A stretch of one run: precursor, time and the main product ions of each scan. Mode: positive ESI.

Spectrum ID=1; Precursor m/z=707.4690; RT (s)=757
| m/e | relative abundance (%) |
| --- | --- |
| 707.475 | 100 |
| 663.489 | 9 |
| 397.982 | 8 |
| 567.455 | 8 |
| 522.927 | 7 |
| 566.530 | 7 |
| 626.479 | 7 |
| 607.396 | 7 |
| 423.264 | 6 |
| 663.457 | 6 |
| 370.274 | 5 |
| 453.226 | 5 |
| 647.904 | 5 |
| 311.269 | 5 |
| 491.070 | 5 |
| 580.603 | 5 |
| 174.031 | 5 |
| 616.404 | 5 |

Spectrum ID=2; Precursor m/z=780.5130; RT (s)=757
| m/e | relative abundance (%) |
| --- | --- |
| 780.515 | 100 |
| 380.987 | 11 |
| 551.498 | 8 |
| 392.245 | 7 |
| 682.970 | 7 |
| 640.422 | 6 |
| 140.073 | 5 |
| 312.126 | 4 |
| 670.528 | 4 |
| 713.363 | 4 |
| 317.993 | 4 |
| 652.936 | 4 |
| 590.691 | 4 |
| 611.416 | 4 |
| 628.913 | 4 |
| 703.551 | 4 |
| 175.034 | 4 |
| 666.914 | 4 |

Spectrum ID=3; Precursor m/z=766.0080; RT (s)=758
| m/e | relative abundance (%) |
| --- | --- |
| 766.001 | 100 |
| 598.334 | 21 |
| 613.332 | 12 |
| 732.384 | 11 |
| 578.535 | 10 |
| 724.697 | 9 |
| 724.364 | 8 |
| 351.143 | 8 |
| 357.135 | 8 |
| 496.127 | 8 |
| 748.536 | 8 |
| 283.125 | 7 |
| 493.277 | 7 |
| 524.488 | 7 |
| 544.301 | 7 |
| 695.364 | 7 |
| 708.455 | 7 |
| 738.135 | 7 |

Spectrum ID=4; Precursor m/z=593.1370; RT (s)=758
| m/e | relative abundance (%) |
| --- | --- |
| 355.069 | 100 |
| 267.007 | 19 |
| 356.074 | 13 |
| 147.064 | 13 |
| 281.064 | 11 |
| 268.008 | 8 |
| 221.092 | 8 |
| 221.084 | 8 |
| 267.017 | 7 |
| 248.235 | 6 |
| 205.078 | 5 |
| 300.150 | 5 |
| 267.998 | 5 |
| 459.826 | 5 |
| 576.390 | 5 |
| 401.985 | 5 |
| 144.929 | 4 |
| 192.013 | 4 |

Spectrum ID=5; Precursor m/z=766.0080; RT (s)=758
| m/e | relative abundance (%) |
| --- | --- |
| 766.016 | 100 |
| 512.248 | 10 |
| 634.409 | 8 |
| 598.382 | 8 |
| 347.205 | 5 |
| 124.086 | 4 |
| 400.812 | 3 |
| 593.464 | 3 |
| 642.867 | 3 |
| 744.998 | 3 |
| 737.003 | 3 |
| 521.352 | 3 |
| 659.546 | 3 |
| 645.157 | 3 |
| 341.209 | 3 |
| 707.160 | 3 |
| 762.660 | 3 |
| 300.802 | 2 |

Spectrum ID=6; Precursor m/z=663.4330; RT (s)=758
| m/e | relative abundance (%) |
| --- | --- |
| 523.473 | 100 |
| 524.484 | 23 |
| 466.468 | 21 |
| 465.174 | 20 |
| 287.089 | 17 |
| 623.399 | 15 |
| 607.380 | 15 |
| 443.038 | 12 |
| 566.248 | 11 |
| 481.043 | 10 |
| 635.398 | 9 |
| 547.297 | 9 |
| 330.199 | 9 |
| 148.905 | 8 |
| 203.089 | 8 |
| 523.429 | 8 |
| 592.405 | 8 |
| 362.074 | 8 |

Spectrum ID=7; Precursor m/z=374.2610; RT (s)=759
| m/e | relative abundance (%) |
| --- | --- |
| 268.003 | 100 |
| 267.001 | 98 |
| 268.997 | 66 |
| 357.072 | 36 |
| 374.258 | 18 |
| 187.157 | 18 |
| 269.990 | 18 |
| 315.209 | 17 |
| 175.057 | 13 |
| 174.140 | 10 |
| 222.933 | 10 |
| 259.073 | 10 |
| 331.180 | 10 |
| 97.098 | 9 |
| 263.157 | 9 |
| 356.075 | 9 |
| 189.073 | 8 |
| 247.931 | 8 |

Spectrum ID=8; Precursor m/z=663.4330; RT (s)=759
| m/e | relative abundance (%) |
| --- | --- |
| 663.434 | 100 |
| 523.473 | 84 |
| 463.697 | 20 |
| 601.423 | 20 |
| 85.108 | 19 |
| 501.850 | 18 |
| 409.228 | 14 |
| 510.929 | 14 |
| 607.420 | 14 |
| 448.264 | 11 |
| 131.076 | 10 |
| 523.495 | 10 |
| 271.242 | 9 |
| 418.335 | 9 |
| 607.362 | 9 |
| 648.683 | 9 |
| 239.128 | 9 |
| 429.056 | 9 |

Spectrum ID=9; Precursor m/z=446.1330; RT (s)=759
| m/e | relative abundance (%) |
| --- | --- |
| 341.021 | 100 |
| 341.035 | 54 |
| 406.316 | 49 |
| 343.018 | 49 |
| 147.065 | 38 |
| 342.030 | 36 |
| 207.027 | 34 |
| 148.072 | 33 |
| 223.061 | 30 |
| 149.049 | 26 |
| 343.002 | 23 |
| 147.074 | 22 |
| 124.016 | 21 |
| 253.084 | 21 |
| 373.368 | 20 |
| 250.152 | 19 |
| 139.041 | 17 |
| 342.023 | 16 |

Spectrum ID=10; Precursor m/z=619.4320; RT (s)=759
| m/e | relative abundance (%) |
| --- | --- |
| 619.440 | 100 |
| 171.085 | 11 |
| 177.113 | 8 |
| 567.699 | 8 |
| 115.079 | 7 |
| 410.668 | 6 |
| 448.305 | 5 |
| 235.127 | 5 |
| 441.288 | 5 |
| 558.391 | 5 |
| 117.090 | 5 |
| 356.217 | 5 |
| 590.311 | 5 |
| 80.069 | 5 |
| 391.247 | 5 |
| 137.109 | 4 |
| 243.127 | 4 |
| 413.176 | 4 |

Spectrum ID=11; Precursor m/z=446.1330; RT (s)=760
| m/e | relative abundance (%) |
| --- | --- |
| 207.036 | 100 |
| 343.009 | 38 |
| 405.321 | 34 |
| 343.023 | 34 |
| 122.951 | 27 |
| 147.065 | 27 |
| 285.110 | 26 |
| 277.262 | 23 |
| 154.086 | 22 |
| 342.038 | 22 |
| 224.073 | 18 |
| 405.275 | 17 |
| 429.225 | 17 |
| 259.122 | 16 |
| 134.095 | 15 |
| 148.073 | 15 |
| 175.031 | 15 |
| 236.982 | 15 |

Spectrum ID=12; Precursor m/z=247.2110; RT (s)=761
| m/e | relative abundance (%) |
| --- | --- |
| 124.087 | 100 |
| 109.102 | 15 |
| 121.096 | 15 |
| 135.124 | 15 |
| 115.058 | 14 |
| 163.158 | 14 |
| 93.073 | 12 |
| 79.056 | 11 |
| 148.086 | 10 |
| 93.066 | 9 |
| 165.115 | 9 |
| 107.084 | 9 |
| 125.091 | 8 |
| 67.056 | 6 |
| 218.080 | 6 |
| 77.035 | 5 |
| 201.044 | 5 |
| 233.088 | 5 |

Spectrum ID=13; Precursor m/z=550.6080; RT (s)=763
| m/e | relative abundance (%) |
| --- | --- |
| 231.100 | 100 |
| 461.334 | 87 |
| 95.083 | 74 |
| 222.116 | 74 |
| 451.887 | 72 |
| 121.099 | 67 |
| 476.238 | 64 |
| 279.120 | 59 |
| 471.271 | 56 |
| 393.220 | 51 |
| 411.208 | 51 |
| 380.987 | 49 |
| 509.394 | 49 |
| 109.102 | 46 |
| 202.198 | 46 |
| 298.352 | 46 |
| 301.974 | 46 |
| 408.293 | 46 |

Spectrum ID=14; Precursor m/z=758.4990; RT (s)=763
| m/e | relative abundance (%) |
| --- | --- |
| 758.504 | 100 |
| 245.155 | 15 |
| 416.061 | 8 |
| 544.994 | 7 |
| 569.091 | 6 |
| 542.276 | 6 |
| 670.138 | 5 |
| 221.084 | 5 |
| 282.044 | 5 |
| 754.696 | 5 |
| 172.100 | 4 |
| 431.889 | 4 |
| 191.129 | 4 |
| 470.159 | 4 |
| 154.089 | 4 |
| 307.218 | 4 |
| 448.992 | 4 |
| 195.008 | 4 |

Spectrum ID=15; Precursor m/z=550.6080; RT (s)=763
| m/e | relative abundance (%) |
| --- | --- |
| 191.067 | 100 |
| 383.186 | 77 |
| 129.098 | 57 |
| 91.055 | 54 |
| 419.752 | 49 |
| 127.144 | 44 |
| 96.090 | 39 |
| 462.362 | 39 |
| 262.072 | 38 |
| 295.094 | 38 |
| 450.943 | 38 |
| 81.066 | 34 |
| 432.964 | 34 |
| 468.968 | 34 |
| 270.991 | 33 |
| 291.054 | 33 |
| 491.310 | 33 |
| 135.120 | 31 |

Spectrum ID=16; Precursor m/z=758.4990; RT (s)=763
| m/e | relative abundance (%) |
| --- | --- |
| 758.505 | 100 |
| 207.037 | 14 |
| 430.092 | 10 |
| 496.773 | 7 |
| 281.039 | 6 |
| 742.523 | 5 |
| 429.084 | 5 |
| 439.236 | 5 |
| 233.169 | 4 |
| 618.553 | 4 |
| 278.175 | 4 |
| 373.003 | 4 |
| 221.097 | 3 |
| 497.227 | 3 |
| 466.900 | 3 |
| 632.330 | 3 |
| 729.418 | 3 |
| 379.976 | 3 |

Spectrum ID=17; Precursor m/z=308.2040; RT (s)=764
| m/e | relative abundance (%) |
| --- | --- |
| 308.206 | 100 |
| 290.227 | 71 |
| 98.988 | 52 |
| 147.122 | 48 |
| 205.121 | 41 |
| 158.103 | 38 |
| 237.145 | 36 |
| 293.211 | 34 |
| 196.112 | 33 |
| 263.164 | 33 |
| 207.099 | 29 |
| 251.174 | 27 |
| 163.066 | 26 |
| 183.106 | 26 |
| 202.166 | 26 |
| 236.145 | 26 |
| 162.047 | 25 |
| 95.079 | 22 |

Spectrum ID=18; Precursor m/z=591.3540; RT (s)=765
| m/e | relative abundance (%) |
| --- | --- |
| 289.177 | 100 |
| 370.933 | 97 |
| 195.134 | 93 |
| 279.232 | 93 |
| 451.771 | 93 |
| 89.061 | 83 |
| 225.106 | 76 |
| 538.736 | 76 |
| 299.263 | 72 |
| 550.970 | 72 |
| 228.057 | 69 |
| 232.930 | 69 |
| 150.087 | 65 |
| 221.190 | 65 |
| 281.260 | 65 |
| 329.193 | 65 |
| 275.180 | 62 |
| 284.100 | 62 |

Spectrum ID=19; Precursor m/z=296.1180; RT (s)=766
| m/e | relative abundance (%) |
| --- | --- |
| 256.266 | 100 |
| 266.109 | 62 |
| 237.231 | 42 |
| 123.116 | 38 |
| 211.119 | 38 |
| 254.281 | 38 |
| 280.118 | 38 |
| 79.050 | 36 |
| 88.040 | 36 |
| 93.068 | 36 |
| 151.073 | 36 |
| 240.139 | 36 |
| 281.129 | 36 |
| 135.117 | 33 |
| 238.156 | 33 |
| 165.086 | 32 |
| 91.053 | 30 |
| 184.115 | 30 |

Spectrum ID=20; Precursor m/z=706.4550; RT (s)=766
| m/e | relative abundance (%) |
| --- | --- |
| 706.458 | 100 |
| 597.466 | 26 |
| 660.391 | 26 |
| 292.309 | 24 |
| 537.450 | 24 |
| 89.061 | 21 |
| 319.879 | 21 |
| 222.859 | 20 |
| 607.393 | 20 |
| 303.160 | 19 |
| 166.089 | 19 |
| 398.857 | 18 |
| 305.246 | 15 |
| 381.081 | 14 |
| 590.404 | 14 |
| 475.189 | 13 |
| 363.212 | 12 |
| 373.155 | 12 |

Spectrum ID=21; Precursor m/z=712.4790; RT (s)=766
| m/e | relative abundance (%) |
| --- | --- |
| 712.486 | 100 |
| 669.453 | 26 |
| 571.480 | 23 |
| 670.460 | 21 |
| 164.008 | 19 |
| 571.463 | 14 |
| 669.425 | 13 |
| 184.126 | 12 |
| 280.173 | 9 |
| 571.225 | 8 |
| 697.369 | 8 |
| 418.261 | 8 |
| 349.122 | 7 |
| 89.063 | 7 |
| 99.075 | 7 |
| 629.004 | 7 |
| 536.636 | 6 |
| 477.310 | 5 |

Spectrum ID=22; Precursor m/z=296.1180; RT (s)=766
| m/e | relative abundance (%) |
| --- | --- |
| 138.131 | 100 |
| 181.047 | 81 |
| 219.209 | 81 |
| 163.115 | 63 |
| 224.137 | 56 |
| 109.104 | 51 |
| 112.116 | 51 |
| 128.106 | 49 |
| 214.076 | 49 |
| 280.111 | 49 |
| 92.060 | 47 |
| 114.090 | 47 |
| 116.053 | 47 |
| 229.102 | 47 |
| 281.183 | 47 |
| 97.100 | 44 |
| 170.099 | 44 |
| 212.233 | 44 |

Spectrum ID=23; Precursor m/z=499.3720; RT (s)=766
| m/e | relative abundance (%) |
| --- | --- |
| 112.972 | 100 |
| 399.295 | 37 |
| 481.143 | 34 |
| 316.172 | 29 |
| 241.157 | 27 |
| 289.065 | 27 |
| 454.294 | 27 |
| 292.965 | 26 |
| 343.012 | 26 |
| 385.158 | 26 |
| 490.739 | 26 |
| 387.233 | 24 |
| 174.096 | 22 |
| 276.151 | 22 |
| 426.208 | 22 |
| 490.387 | 22 |
| 390.246 | 21 |
| 464.344 | 21 |

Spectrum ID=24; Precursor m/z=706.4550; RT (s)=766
| m/e | relative abundance (%) |
| --- | --- |
| 706.452 | 100 |
| 597.423 | 17 |
| 451.198 | 16 |
| 459.167 | 15 |
| 418.955 | 15 |
| 630.358 | 14 |
| 692.448 | 14 |
| 350.207 | 12 |
| 508.058 | 12 |
| 679.430 | 12 |
| 519.263 | 12 |
| 625.008 | 12 |
| 661.486 | 12 |
| 668.607 | 12 |
| 348.160 | 11 |
| 188.104 | 10 |
| 315.202 | 10 |
| 362.887 | 10 |

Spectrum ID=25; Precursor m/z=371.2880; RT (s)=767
| m/e | relative abundance (%) |
| --- | --- |
| 111.047 | 100 |
| 101.059 | 28 |
| 111.040 | 26 |
| 129.055 | 25 |
| 129.062 | 15 |
| 101.068 | 13 |
| 83.051 | 9 |
| 130.063 | 6 |
| 161.099 | 5 |
| 93.074 | 5 |
| 84.055 | 4 |
| 112.050 | 4 |
| 273.144 | 4 |
| 246.145 | 4 |
| 147.063 | 3 |
| 189.077 | 3 |
| 165.055 | 3 |
| 233.147 | 3 |

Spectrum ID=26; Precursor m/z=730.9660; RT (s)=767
| m/e | relative abundance (%) |
| --- | --- |
| 730.974 | 100 |
| 599.374 | 4 |
| 316.128 | 4 |
| 546.421 | 4 |
| 499.354 | 4 |
| 479.557 | 3 |
| 413.266 | 3 |
| 544.385 | 3 |
| 647.170 | 3 |
| 206.120 | 3 |
| 222.149 | 3 |
| 540.909 | 3 |
| 405.071 | 2 |
| 425.365 | 2 |
| 581.371 | 2 |
| 656.498 | 2 |
| 414.271 | 2 |
| 469.931 | 2 |

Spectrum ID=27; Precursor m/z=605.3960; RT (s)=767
| m/e | relative abundance (%) |
| --- | --- |
| 329.047 | 100 |
| 439.219 | 98 |
| 545.387 | 50 |
| 241.040 | 48 |
| 567.420 | 37 |
| 235.082 | 33 |
| 518.381 | 33 |
| 109.105 | 32 |
| 520.135 | 32 |
| 481.308 | 30 |
| 520.389 | 30 |
| 549.249 | 30 |
| 549.354 | 30 |

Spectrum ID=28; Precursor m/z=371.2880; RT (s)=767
| m/e | relative abundance (%) |
| --- | --- |
| 129.055 | 100 |
| 111.044 | 72 |
| 101.064 | 46 |
| 371.289 | 23 |
| 344.268 | 19 |
| 83.050 | 17 |
| 71.090 | 15 |
| 71.086 | 12 |
| 266.998 | 12 |
| 101.093 | 11 |
| 112.050 | 11 |
| 101.057 | 10 |
| 107.091 | 10 |
| 354.315 | 8 |
| 275.116 | 7 |
| 265.173 | 6 |
| 267.009 | 6 |
| 241.094 | 6 |

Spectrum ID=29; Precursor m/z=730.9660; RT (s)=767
| m/e | relative abundance (%) |
| --- | --- |
| 730.958 | 100 |
| 164.938 | 19 |
| 638.995 | 15 |
| 590.497 | 13 |
| 502.964 | 10 |
| 555.383 | 9 |
| 570.362 | 8 |
| 133.090 | 7 |
| 165.131 | 7 |
| 233.078 | 7 |
| 552.290 | 7 |
| 568.297 | 6 |
| 578.361 | 6 |
| 209.082 | 6 |
| 437.164 | 6 |
| 531.178 | 6 |
| 560.818 | 6 |
| 230.142 | 6 |

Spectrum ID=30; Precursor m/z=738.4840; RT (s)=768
| m/e | relative abundance (%) |
| --- | --- |
| 738.474 | 100 |
| 695.492 | 50 |
| 695.453 | 19 |
| 709.978 | 19 |
| 597.482 | 15 |
| 259.163 | 15 |
| 598.479 | 12 |
| 382.210 | 10 |
| 385.279 | 9 |
| 519.031 | 9 |
| 261.026 | 8 |
| 293.238 | 8 |
| 662.429 | 8 |
| 581.726 | 7 |
| 435.267 | 7 |
| 711.421 | 7 |
| 164.017 | 6 |
| 415.020 | 6 |

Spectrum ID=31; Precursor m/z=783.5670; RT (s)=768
| m/e | relative abundance (%) |
| --- | --- |
| 393.297 | 100 |
| 413.269 | 55 |
| 394.299 | 22 |
| 414.262 | 11 |
| 88.082 | 10 |
| 290.215 | 6 |
| 608.709 | 6 |
| 442.736 | 5 |
| 741.940 | 5 |
| 235.044 | 5 |
| 111.113 | 5 |
| 324.187 | 5 |
| 183.108 | 4 |
| 133.097 | 4 |
| 704.931 | 4 |
| 250.047 | 4 |
| 696.520 | 4 |
| 189.020 | 4 |

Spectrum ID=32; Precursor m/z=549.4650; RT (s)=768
| m/e | relative abundance (%) |
| --- | --- |
| 237.226 | 100 |
| 263.046 | 100 |
| 203.049 | 62 |
| 221.118 | 53 |
| 335.197 | 52 |
| 251.176 | 48 |
| 343.851 | 47 |
| 149.969 | 45 |
| 487.814 | 43 |
| 151.146 | 42 |
| 184.101 | 42 |
| 324.147 | 40 |
| 532.326 | 40 |
| 112.112 | 38 |
| 239.237 | 37 |
| 214.008 | 35 |
| 534.187 | 35 |
| 97.104 | 33 |

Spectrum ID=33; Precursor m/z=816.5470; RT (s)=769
| m/e | relative abundance (%) |
| --- | --- |
| 816.556 | 100 |
| 401.061 | 8 |
| 466.353 | 7 |
| 612.421 | 6 |
| 644.434 | 5 |
| 324.167 | 5 |
| 599.337 | 5 |
| 648.350 | 5 |
| 401.984 | 5 |
| 495.349 | 5 |
| 383.287 | 5 |
| 266.114 | 4 |
| 342.028 | 4 |
| 757.442 | 4 |
| 341.193 | 4 |
| 530.068 | 4 |
| 457.192 | 4 |
| 590.084 | 4 |

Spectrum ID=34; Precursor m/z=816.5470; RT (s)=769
| m/e | relative abundance (%) |
| --- | --- |
| 686.960 | 100 |
| 426.297 | 88 |
| 397.030 | 79 |
| 808.982 | 77 |
| 242.035 | 56 |
| 564.402 | 47 |
| 802.157 | 47 |
| 87.048 | 44 |
| 629.385 | 44 |
| 744.324 | 44 |
| 383.854 | 42 |
| 601.041 | 42 |
| 663.530 | 42 |
| 771.428 | 42 |

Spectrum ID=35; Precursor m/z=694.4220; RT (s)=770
| m/e | relative abundance (%) |
| --- | --- |
| 694.425 | 100 |
| 476.184 | 25 |
| 294.236 | 20 |
| 597.474 | 18 |
| 387.257 | 18 |
| 455.425 | 15 |
| 373.183 | 14 |
| 682.162 | 13 |
| 637.368 | 11 |
| 548.957 | 11 |
| 425.167 | 10 |
| 683.218 | 10 |
| 546.918 | 10 |
| 665.434 | 10 |
| 309.224 | 9 |
| 418.221 | 9 |
| 162.943 | 9 |
| 612.988 | 9 |

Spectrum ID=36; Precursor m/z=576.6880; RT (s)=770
| m/e | relative abundance (%) |
| --- | --- |
| 322.165 | 100 |
| 522.327 | 64 |
| 109.105 | 62 |
| 197.167 | 51 |
| 299.024 | 45 |
| 342.273 | 45 |
| 119.079 | 43 |
| 215.112 | 43 |
| 265.026 | 43 |
| 281.167 | 43 |
| 91.060 | 40 |
| 210.214 | 40 |
| 494.942 | 40 |
| 211.088 | 38 |
| 273.084 | 38 |
| 493.234 | 38 |

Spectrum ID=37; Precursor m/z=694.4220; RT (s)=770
| m/e | relative abundance (%) |
| --- | --- |
| 231.259 | 100 |
| 502.271 | 86 |
| 535.218 | 77 |
| 527.046 | 71 |
| 388.962 | 69 |
| 620.435 | 63 |
| 633.204 | 46 |
| 493.562 | 42 |
| 379.226 | 38 |
| 399.883 | 36 |
| 653.444 | 35 |
| 664.420 | 35 |
| 556.323 | 33 |
| 115.073 | 31 |
| 280.857 | 31 |
| 462.213 | 31 |
| 648.459 | 31 |
| 311.300 | 27 |

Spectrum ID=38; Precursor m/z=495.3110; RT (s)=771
| m/e | relative abundance (%) |
| --- | --- |
| 177.124 | 100 |
| 237.042 | 53 |
| 414.336 | 49 |
| 439.265 | 48 |
| 177.025 | 44 |
| 177.113 | 40 |
| 392.038 | 35 |
| 453.314 | 35 |
| 417.258 | 32 |
| 395.254 | 31 |
| 89.056 | 30 |
| 205.004 | 30 |
| 327.242 | 30 |
| 334.136 | 28 |
| 347.981 | 27 |
| 266.247 | 26 |
| 413.316 | 26 |
| 159.017 | 25 |

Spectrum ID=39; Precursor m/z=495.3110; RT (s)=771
| m/e | relative abundance (%) |
| --- | --- |
| 283.169 | 100 |
| 133.088 | 92 |
| 368.153 | 90 |
| 343.208 | 72 |
| 193.096 | 67 |
| 413.209 | 64 |
| 177.108 | 52 |
| 221.117 | 50 |
| 245.110 | 50 |
| 224.097 | 47 |
| 228.232 | 45 |
| 258.243 | 43 |
| 133.082 | 39 |
| 255.056 | 38 |
| 451.338 | 38 |
| 267.125 | 36 |
| 335.139 | 36 |
| 179.069 | 34 |

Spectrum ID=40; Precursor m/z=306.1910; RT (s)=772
| m/e | relative abundance (%) |
| --- | --- |
| 250.094 | 100 |
| 263.084 | 95 |
| 222.126 | 62 |
| 293.218 | 52 |
| 259.112 | 38 |
| 162.097 | 34 |
| 178.052 | 32 |
| 266.280 | 29 |
| 201.095 | 27 |
| 227.155 | 25 |
| 126.929 | 24 |
| 178.122 | 24 |
| 209.111 | 24 |
| 237.996 | 24 |
| 289.173 | 24 |
| 292.109 | 24 |
| 107.091 | 23 |
| 191.115 | 23 |

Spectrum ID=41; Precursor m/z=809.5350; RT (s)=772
| m/e | relative abundance (%) |
| --- | --- |
| 809.535 | 100 |
| 251.193 | 11 |
| 304.924 | 7 |
| 678.075 | 5 |
| 431.154 | 5 |
| 421.236 | 4 |
| 692.312 | 4 |
| 173.120 | 4 |
| 623.311 | 4 |
| 590.179 | 4 |
| 540.061 | 4 |
| 671.987 | 4 |
| 313.227 | 3 |
| 438.242 | 3 |
| 579.439 | 3 |

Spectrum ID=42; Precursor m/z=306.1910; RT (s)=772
| m/e | relative abundance (%) |
| --- | --- |
| 250.173 | 100 |
| 121.029 | 74 |
| 306.191 | 59 |
| 160.091 | 32 |
| 179.086 | 30 |
| 123.118 | 29 |
| 206.093 | 29 |
| 261.135 | 29 |
| 291.110 | 29 |
| 139.014 | 27 |
| 204.031 | 27 |
| 263.082 | 27 |

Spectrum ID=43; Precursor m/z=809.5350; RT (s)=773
| m/e | relative abundance (%) |
| --- | --- |
| 414.213 | 100 |
| 545.931 | 70 |
| 689.978 | 68 |
| 275.172 | 65 |
| 423.223 | 58 |
| 677.157 | 50 |
| 381.682 | 47 |
| 768.988 | 38 |
| 510.934 | 37 |
| 617.080 | 35 |
| 797.533 | 35 |
| 159.134 | 33 |
| 506.031 | 33 |
| 723.903 | 33 |
| 261.119 | 32 |
| 347.100 | 32 |
| 515.981 | 32 |
| 615.263 | 32 |

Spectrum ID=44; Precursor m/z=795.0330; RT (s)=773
| m/e | relative abundance (%) |
| --- | --- |
| 795.035 | 100 |
| 262.196 | 6 |
| 175.142 | 5 |
| 452.816 | 4 |
| 755.499 | 4 |
| 525.408 | 3 |
| 722.451 | 3 |
| 256.202 | 3 |
| 554.372 | 2 |
| 744.553 | 2 |
| 767.439 | 2 |
| 401.138 | 2 |
| 534.291 | 2 |
| 733.234 | 2 |
| 97.069 | 2 |
| 349.201 | 2 |
| 372.839 | 2 |
| 545.391 | 2 |

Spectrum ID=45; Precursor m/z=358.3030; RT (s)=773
| m/e | relative abundance (%) |
| --- | --- |
| 183.104 | 100 |
| 258.211 | 92 |
| 311.108 | 92 |
| 197.069 | 83 |
| 231.121 | 78 |
| 232.217 | 75 |
| 358.303 | 72 |
| 273.144 | 69 |
| 275.167 | 69 |
| 289.234 | 69 |
| 116.050 | 67 |
| 300.172 | 67 |
| 342.294 | 67 |
| 118.060 | 64 |
| 121.069 | 64 |
| 131.011 | 64 |
| 270.195 | 58 |
| 300.184 | 58 |

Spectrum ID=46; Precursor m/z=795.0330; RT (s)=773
| m/e | relative abundance (%) |
| --- | --- |
| 795.039 | 100 |
| 279.166 | 3 |
| 550.219 | 2 |
| 140.066 | 2 |
| 174.121 | 2 |
| 508.994 | 2 |
| 715.106 | 2 |
| 737.490 | 2 |
| 750.110 | 2 |
| 525.191 | 2 |
| 569.571 | 2 |
| 354.171 | 2 |

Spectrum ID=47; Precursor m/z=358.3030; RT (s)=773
| m/e | relative abundance (%) |
| --- | --- |
| 211.976 | 100 |
| 186.071 | 85 |
| 358.299 | 50 |
| 269.924 | 34 |
| 132.081 | 30 |
| 277.153 | 28 |
| 278.100 | 22 |
| 113.053 | 21 |
| 135.080 | 21 |
| 187.006 | 21 |
| 274.178 | 21 |
| 313.170 | 21 |
| 143.082 | 20 |
| 163.153 | 20 |
| 178.063 | 20 |
| 187.145 | 20 |
| 195.118 | 20 |
| 300.152 | 20 |

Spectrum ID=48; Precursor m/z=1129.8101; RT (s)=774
| m/e | relative abundance (%) |
| --- | --- |
| 939.275 | 100 |
| 779.455 | 86 |
| 963.988 | 77 |
| 1014.506 | 71 |
| 1039.650 | 69 |
| 763.468 | 66 |
| 759.145 | 57 |
| 766.332 | 57 |
| 1088.963 | 57 |
| 728.582 | 54 |

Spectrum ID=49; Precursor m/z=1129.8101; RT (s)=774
| m/e | relative abundance (%) |
| --- | --- |
| 1129.821 | 100 |
| 817.260 | 26 |
| 1110.058 | 18 |
| 707.464 | 16 |
| 897.969 | 16 |
| 716.385 | 15 |

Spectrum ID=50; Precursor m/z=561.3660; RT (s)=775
| m/e | relative abundance (%) |
| --- | --- |
| 561.360 | 100 |
| 459.358 | 58 |
| 231.207 | 57 |
| 532.359 | 55 |
| 98.991 | 53 |
| 423.208 | 53 |
| 434.369 | 51 |
| 389.750 | 49 |
| 515.293 | 49 |
| 221.079 | 47 |
| 242.086 | 47 |
| 451.238 | 47 |
| 341.020 | 43 |
| 97.062 | 41 |
| 423.223 | 41 |
| 250.923 | 39 |
| 351.117 | 39 |
| 392.202 | 39 |

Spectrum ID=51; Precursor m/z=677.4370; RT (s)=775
| m/e | relative abundance (%) |
| --- | --- |
| 537.497 | 100 |
| 522.238 | 55 |
| 423.233 | 43 |
| 488.323 | 20 |
| 660.344 | 18 |
| 674.391 | 18 |
| 185.079 | 16 |
| 257.161 | 16 |
| 406.185 | 16 |
| 474.241 | 15 |
| 384.898 | 15 |
| 537.471 | 15 |
| 109.103 | 13 |
| 289.139 | 13 |
| 309.202 | 13 |
| 358.836 | 13 |
| 597.378 | 13 |
| 635.313 | 13 |

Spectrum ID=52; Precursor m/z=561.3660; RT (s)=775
| m/e | relative abundance (%) |
| --- | --- |
| 561.367 | 100 |
| 269.948 | 26 |
| 281.053 | 26 |
| 461.937 | 26 |
| 264.177 | 25 |
| 415.046 | 22 |
| 544.431 | 22 |
| 228.034 | 21 |
| 532.347 | 21 |
| 72.078 | 20 |
| 133.986 | 20 |
| 472.179 | 20 |
| 219.092 | 19 |
| 257.183 | 19 |
| 367.188 | 19 |
| 411.141 | 19 |
| 532.839 | 19 |
| 135.074 | 18 |

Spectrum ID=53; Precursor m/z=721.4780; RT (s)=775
| m/e | relative abundance (%) |
| --- | --- |
| 541.459 | 100 |
| 391.321 | 68 |
| 639.948 | 65 |
| 438.230 | 60 |
| 459.932 | 56 |
| 641.006 | 52 |
| 303.149 | 49 |
| 389.177 | 41 |
| 368.204 | 40 |
| 521.184 | 40 |
| 681.479 | 36 |
| 431.431 | 33 |
| 522.144 | 33 |
| 211.094 | 32 |
| 553.974 | 32 |
| 581.479 | 32 |
| 675.396 | 32 |
| 255.041 | 30 |

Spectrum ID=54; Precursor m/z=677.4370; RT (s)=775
| m/e | relative abundance (%) |
| --- | --- |
| 537.494 | 100 |
| 445.105 | 84 |
| 189.052 | 53 |
| 313.274 | 49 |
| 213.110 | 47 |
| 396.322 | 44 |
| 459.753 | 42 |
| 537.448 | 42 |
| 369.375 | 40 |
| 287.101 | 39 |
| 410.221 | 37 |
| 481.184 | 37 |
| 158.957 | 35 |
| 398.306 | 32 |
| 493.361 | 32 |

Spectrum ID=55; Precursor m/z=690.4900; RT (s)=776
| m/e | relative abundance (%) |
| --- | --- |
| 549.488 | 100 |
| 550.500 | 40 |
| 550.469 | 7 |
| 457.377 | 6 |
| 690.492 | 6 |
| 492.218 | 5 |
| 532.364 | 5 |
| 479.206 | 4 |
| 238.225 | 4 |
| 328.179 | 3 |
| 405.298 | 3 |
| 549.387 | 3 |
| 311.257 | 3 |
| 452.278 | 3 |
| 647.361 | 3 |
| 663.394 | 3 |
| 373.967 | 3 |
| 424.214 | 3 |

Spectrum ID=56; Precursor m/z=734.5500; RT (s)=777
| m/e | relative abundance (%) |
| --- | --- |
| 572.524 | 100 |
| 554.500 | 30 |
| 554.522 | 23 |
| 664.776 | 15 |
| 300.289 | 15 |
| 318.306 | 12 |
| 555.500 | 12 |
| 555.534 | 11 |
| 518.510 | 11 |
| 227.210 | 10 |
| 392.912 | 9 |
| 707.952 | 9 |
| 283.281 | 8 |
| 507.935 | 8 |
| 694.984 | 8 |
| 725.431 | 8 |
| 231.114 | 8 |
| 243.816 | 8 |

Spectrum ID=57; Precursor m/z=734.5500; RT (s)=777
| m/e | relative abundance (%) |
| --- | --- |
| 554.522 | 100 |
| 572.541 | 60 |
| 282.284 | 33 |
| 572.520 | 31 |
| 573.536 | 22 |
| 314.264 | 14 |
| 272.256 | 13 |
| 554.495 | 12 |
| 215.200 | 10 |
| 282.294 | 8 |
| 445.230 | 7 |
| 556.357 | 7 |
| 441.333 | 7 |
| 503.297 | 7 |
| 471.284 | 6 |
| 267.265 | 6 |
| 533.301 | 6 |
| 147.111 | 6 |

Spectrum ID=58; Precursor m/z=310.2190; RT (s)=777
| m/e | relative abundance (%) |
| --- | --- |
| 133.104 | 100 |
| 226.163 | 97 |
| 228.135 | 97 |
| 264.151 | 97 |
| 212.146 | 82 |
| 274.008 | 82 |
| 253.182 | 79 |
| 255.097 | 74 |
| 100.075 | 71 |
| 270.280 | 71 |
| 280.112 | 71 |
| 85.098 | 68 |
| 84.078 | 65 |
| 98.106 | 65 |
| 71.085 | 62 |
| 125.087 | 62 |
| 268.201 | 62 |
| 294.147 | 62 |

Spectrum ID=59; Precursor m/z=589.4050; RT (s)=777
| m/e | relative abundance (%) |
| --- | --- |
| 324.200 | 100 |
| 273.116 | 82 |
| 195.118 | 78 |
| 283.067 | 67 |
| 154.081 | 63 |
| 562.374 | 59 |
| 428.339 | 49 |
| 449.354 | 49 |
| 313.057 | 47 |
| 387.681 | 47 |
| 397.259 | 45 |
| 303.085 | 43 |
| 546.399 | 43 |
| 80.947 | 41 |
| 246.107 | 41 |
| 366.233 | 41 |
| 502.326 | 41 |
| 561.340 | 41 |

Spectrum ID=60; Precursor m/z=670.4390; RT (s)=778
| m/e | relative abundance (%) |
| --- | --- |
| 517.085 | 100 |
| 400.968 | 65 |
| 161.125 | 55 |

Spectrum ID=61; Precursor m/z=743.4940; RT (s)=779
| m/e | relative abundance (%) |
| --- | --- |
| 743.493 | 100 |
| 671.423 | 4 |
| 703.433 | 4 |
| 406.288 | 3 |
| 557.848 | 3 |
| 343.962 | 3 |
| 575.503 | 3 |
| 80.947 | 3 |
| 465.201 | 3 |
| 465.398 | 3 |
| 738.006 | 3 |
| 132.085 | 3 |
| 288.022 | 3 |
| 543.395 | 3 |
| 198.129 | 3 |
| 568.507 | 3 |
| 714.475 | 3 |
| 715.492 | 3 |

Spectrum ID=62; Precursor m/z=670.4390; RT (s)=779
| m/e | relative abundance (%) |
| --- | --- |
| 482.038 | 100 |
| 157.114 | 62 |
| 410.198 | 43 |
| 572.271 | 42 |
| 113.957 | 35 |
| 99.118 | 34 |

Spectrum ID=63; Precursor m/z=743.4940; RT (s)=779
| m/e | relative abundance (%) |
| --- | --- |
| 743.499 | 100 |
| 550.525 | 14 |
| 550.539 | 8 |
| 661.475 | 8 |
| 568.528 | 7 |
| 390.296 | 5 |
| 455.957 | 4 |
| 316.928 | 4 |
| 603.539 | 3 |
| 715.487 | 3 |
| 436.123 | 3 |
| 658.410 | 3 |
| 702.993 | 3 |
| 565.755 | 3 |
| 367.238 | 3 |
| 647.485 | 3 |
| 671.460 | 3 |
| 715.446 | 3 |

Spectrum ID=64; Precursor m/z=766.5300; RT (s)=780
| m/e | relative abundance (%) |
| --- | --- |
| 766.536 | 100 |
| 590.492 | 7 |
| 591.662 | 6 |
| 732.515 | 6 |
| 726.523 | 5 |
| 584.885 | 4 |
| 721.453 | 3 |
| 722.442 | 3 |
| 682.358 | 3 |
| 311.033 | 3 |
| 259.175 | 2 |
| 419.275 | 2 |
| 409.093 | 2 |
| 609.373 | 2 |
| 619.958 | 2 |
| 93.076 | 2 |
| 147.005 | 2 |
| 708.428 | 2 |

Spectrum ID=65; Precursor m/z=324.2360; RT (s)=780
| m/e | relative abundance (%) |
| --- | --- |
| 283.267 | 100 |
| 254.110 | 79 |
| 306.216 | 69 |
| 91.062 | 51 |
| 123.116 | 46 |
| 128.104 | 43 |
| 221.155 | 43 |
| 284.291 | 41 |
| 308.787 | 41 |
| 241.201 | 38 |
| 309.171 | 38 |
| 131.081 | 35 |
| 267.018 | 31 |
| 284.273 | 29 |
| 85.067 | 28 |
| 102.090 | 28 |
| 122.927 | 28 |
| 266.091 | 28 |

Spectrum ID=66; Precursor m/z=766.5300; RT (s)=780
| m/e | relative abundance (%) |
| --- | --- |
| 748.182 | 100 |
| 241.143 | 86 |
| 750.278 | 64 |
| 574.506 | 62 |
| 598.239 | 55 |
| 268.140 | 50 |
| 600.355 | 50 |
| 181.954 | 48 |
| 300.987 | 48 |
| 399.124 | 48 |
| 400.298 | 48 |
| 565.034 | 45 |
| 598.332 | 43 |
| 724.961 | 43 |
| 726.121 | 43 |

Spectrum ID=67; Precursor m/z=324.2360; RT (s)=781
| m/e | relative abundance (%) |
| --- | --- |
| 123.089 | 100 |
| 267.111 | 65 |
| 221.085 | 53 |
| 83.087 | 47 |
| 284.296 | 37 |
| 121.030 | 33 |
| 211.114 | 33 |
| 206.074 | 29 |
| 131.084 | 28 |
| 236.124 | 27 |
| 252.151 | 26 |
| 253.137 | 26 |
| 284.057 | 25 |
| 154.060 | 24 |
| 159.122 | 24 |
| 185.131 | 22 |
| 294.127 | 22 |
| 73.050 | 21 |

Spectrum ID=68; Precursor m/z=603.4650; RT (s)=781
| m/e | relative abundance (%) |
| --- | --- |
| 266.152 | 100 |
| 525.279 | 12 |
| 196.987 | 10 |
| 475.453 | 10 |
| 381.244 | 9 |
| 387.195 | 6 |
| 545.510 | 6 |
| 454.051 | 6 |
| 528.921 | 6 |
| 156.137 | 6 |
| 319.142 | 6 |
| 471.330 | 6 |
| 519.263 | 6 |
| 267.153 | 5 |
| 352.366 | 5 |
| 418.256 | 5 |
| 523.324 | 5 |

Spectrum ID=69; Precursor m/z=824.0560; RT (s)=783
| m/e | relative abundance (%) |
| --- | --- |
| 824.067 | 100 |
| 795.055 | 18 |
| 581.479 | 12 |
| 452.859 | 10 |
| 388.199 | 9 |
| 526.321 | 9 |
| 506.310 | 7 |
| 741.469 | 7 |
| 765.507 | 7 |
| 806.620 | 7 |
| 578.317 | 6 |
| 583.353 | 6 |
| 597.345 | 6 |
| 769.588 | 6 |
| 770.595 | 6 |

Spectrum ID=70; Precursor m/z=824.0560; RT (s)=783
| m/e | relative abundance (%) |
| --- | --- |
| 824.055 | 100 |
| 600.527 | 9 |
| 599.498 | 6 |
| 424.070 | 6 |
| 395.295 | 5 |
| 565.490 | 4 |
| 623.505 | 4 |
| 795.555 | 4 |
| 591.441 | 4 |
| 808.554 | 4 |
| 508.384 | 3 |
| 775.494 | 3 |
| 443.299 | 3 |
| 499.588 | 3 |
| 522.425 | 3 |
| 703.962 | 3 |
| 806.502 | 3 |
| 337.275 | 3 |

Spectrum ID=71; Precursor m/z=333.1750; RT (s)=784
| m/e | relative abundance (%) |
| --- | --- |
| 221.144 | 100 |
| 305.224 | 56 |
| 317.226 | 31 |
| 240.266 | 24 |
| 115.014 | 23 |
| 223.147 | 23 |
| 135.019 | 22 |
| 152.035 | 22 |
| 154.065 | 22 |
| 157.004 | 22 |
| 197.053 | 22 |
| 333.176 | 20 |
| 275.131 | 19 |
| 303.186 | 19 |
| 271.196 | 19 |
| 278.046 | 19 |
| 236.153 | 18 |
| 277.103 | 18 |

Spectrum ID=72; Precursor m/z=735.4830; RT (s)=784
| m/e | relative abundance (%) |
| --- | --- |
| 735.477 | 100 |
| 428.236 | 43 |
| 462.310 | 9 |
| 677.267 | 9 |
| 341.161 | 8 |
| 700.446 | 8 |
| 123.118 | 8 |
| 277.131 | 8 |
| 407.306 | 8 |
| 586.041 | 8 |
| 659.427 | 8 |
| 156.076 | 7 |
| 354.180 | 7 |
| 506.309 | 7 |
| 677.387 | 7 |
| 255.236 | 7 |

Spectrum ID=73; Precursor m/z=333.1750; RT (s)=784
| m/e | relative abundance (%) |
| --- | --- |
| 249.151 | 100 |
| 277.192 | 100 |
| 92.059 | 68 |
| 275.126 | 64 |
| 206.137 | 57 |
| 305.202 | 57 |
| 251.156 | 55 |
| 277.100 | 52 |
| 291.124 | 52 |
| 263.131 | 50 |
| 271.166 | 50 |
| 315.129 | 48 |
| 274.122 | 45 |
| 316.245 | 45 |
| 169.076 | 43 |
| 264.139 | 43 |
| 145.027 | 41 |
| 151.076 | 41 |

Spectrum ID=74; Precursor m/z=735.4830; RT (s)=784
| m/e | relative abundance (%) |
| --- | --- |
| 544.497 | 100 |
| 455.273 | 79 |
| 504.153 | 67 |
| 419.027 | 65 |
| 336.025 | 63 |
| 700.470 | 60 |
| 479.138 | 58 |
| 89.064 | 56 |
| 718.453 | 56 |
| 699.974 | 53 |
| 90.098 | 47 |
| 97.102 | 47 |
| 426.415 | 47 |
| 485.368 | 47 |
| 360.732 | 44 |
| 471.352 | 44 |
| 289.181 | 42 |
| 371.105 | 42 |

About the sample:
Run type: blank
Project: CoverCrop RootExudates LCMS/MS DDA
